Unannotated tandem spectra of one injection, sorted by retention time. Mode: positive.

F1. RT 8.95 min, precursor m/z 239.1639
{"peakList": {"81.0700": 4,"85.0648": 36,"93.0698": 4,"95.0854": 5,"109.0648": 20,"109.1011": 5,"137.0961": 36,"151.0753": 13,"155.1064": 4,"179.1066": 16,"193.1222": 40,"193.1583": 5,"221.1535": 42,"239.1639": 100}}

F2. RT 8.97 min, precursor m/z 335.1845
{"peakList": {"95.0855": 36,"105.0697": 37,"107.0855": 41,"109.1012": 40,"119.0854": 43,"123.0800": 33,"133.1010": 35,"145.1012": 40,"155.1064": 61,"208.1458": 42,"271.1690": 33,"299.1637": 44,"317.1745": 55,"335.1829": 100}}

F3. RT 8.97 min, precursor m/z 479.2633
{"peakList": {"81.0698": 30,"107.0852": 29,"121.1011": 29,"125.0595": 24,"133.1013": 27,"135.0805": 33,"145.1009": 27,"151.0748": 26,"161.0959": 25,"191.1062": 44,"195.1017": 36,"443.2422": 35,"461.2516": 48,"479.2592": 100}}

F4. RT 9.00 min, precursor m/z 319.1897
{"peakList": {"93.0697": 20,"95.0854": 26,"107.0853": 25,"119.0856": 20,"129.0183": 20,"133.1011": 20,"145.1009": 23,"149.0957": 22,"171.1170": 23,"255.1736": 21,"273.1845": 30,"283.1693": 20,"301.1791": 55,"319.1891": 100}}

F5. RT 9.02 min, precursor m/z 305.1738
{"peakList": {"93.0696": 17,"107.0856": 23,"109.0645": 25,"157.1015": 19,"159.1168": 24,"161.0954": 17,"171.1169": 17,"203.1061": 17,"227.1432": 17,"245.1537": 26,"259.1689": 30,"287.1638": 70,"287.1998": 18,"305.1735": 100}}

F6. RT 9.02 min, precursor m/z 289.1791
{"peakList": {"109.0645": 15,"109.1011": 13,"119.0853": 15,"145.1011": 16,"151.0749": 15,"171.1164": 16,"173.0956": 16,"185.1323": 14,"187.1115": 19,"229.1584": 20,"231.1375": 14,"243.1744": 17,"271.1689": 60,"289.1791": 100}}

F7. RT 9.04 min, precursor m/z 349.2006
{"peakList": {"93.0696": 28,"95.0489": 26,"95.0853": 26,"105.0698": 26,"107.0854": 35,"119.0856": 33,"133.1011": 30,"145.1010": 30,"157.1010": 38,"185.0958": 33,"285.1838": 27,"313.1790": 33,"331.1898": 46,"349.1989": 100}}

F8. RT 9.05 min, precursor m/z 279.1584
{"peakList": {"93.0695": 29,"105.0697": 32,"107.0855": 34,"119.0855": 34,"121.1009": 31,"133.1010": 37,"145.1010": 33,"149.0231": 98,"201.1270": 30,"219.1384": 41,"247.1319": 38,"261.1481": 66,"261.1850": 34,"279.1590": 100}}

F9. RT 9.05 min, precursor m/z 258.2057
{"peakList": {"81.0700": 13,"83.0855": 10,"93.0698": 5,"95.0855": 8,"97.1012": 7,"107.0855": 9,"121.1013": 9,"147.1168": 6,"163.1479": 20,"173.1324": 9,"180.1746": 23,"181.1584": 11,"223.1689": 12,"226.1801": 100}}

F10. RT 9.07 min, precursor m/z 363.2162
{"peakList": {"95.0855": 14,"105.0698": 13,"107.0855": 16,"109.1011": 15,"119.0852": 18,"133.1010": 15,"145.1012": 14,"157.1011": 14,"159.1164": 16,"161.0961": 16,"304.2035": 13,"331.1890": 14,"345.2057": 19,"363.2162": 100}}

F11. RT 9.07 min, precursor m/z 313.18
{"peakList": {"83.0490": 9,"95.0853": 7,"107.0854": 4,"121.1009": 8,"133.1011": 4,"157.1005": 7,"171.1165": 34,"215.1062": 4,"229.1581": 8,"253.1608": 5,"267.1740": 10,"271.1685": 9,"295.1681": 11,"313.1770": 100}}

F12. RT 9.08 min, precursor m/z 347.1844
{"peakList": {"107.0856": 16,"157.1007": 16,"159.1168": 19,"171.1163": 16,"183.1166": 20,"185.0954": 13,"187.1113": 13,"255.1740": 32,"283.1686": 29,"301.1788": 32,"311.1624": 14,"329.1734": 21,"329.2103": 13,"347.1840": 100}}
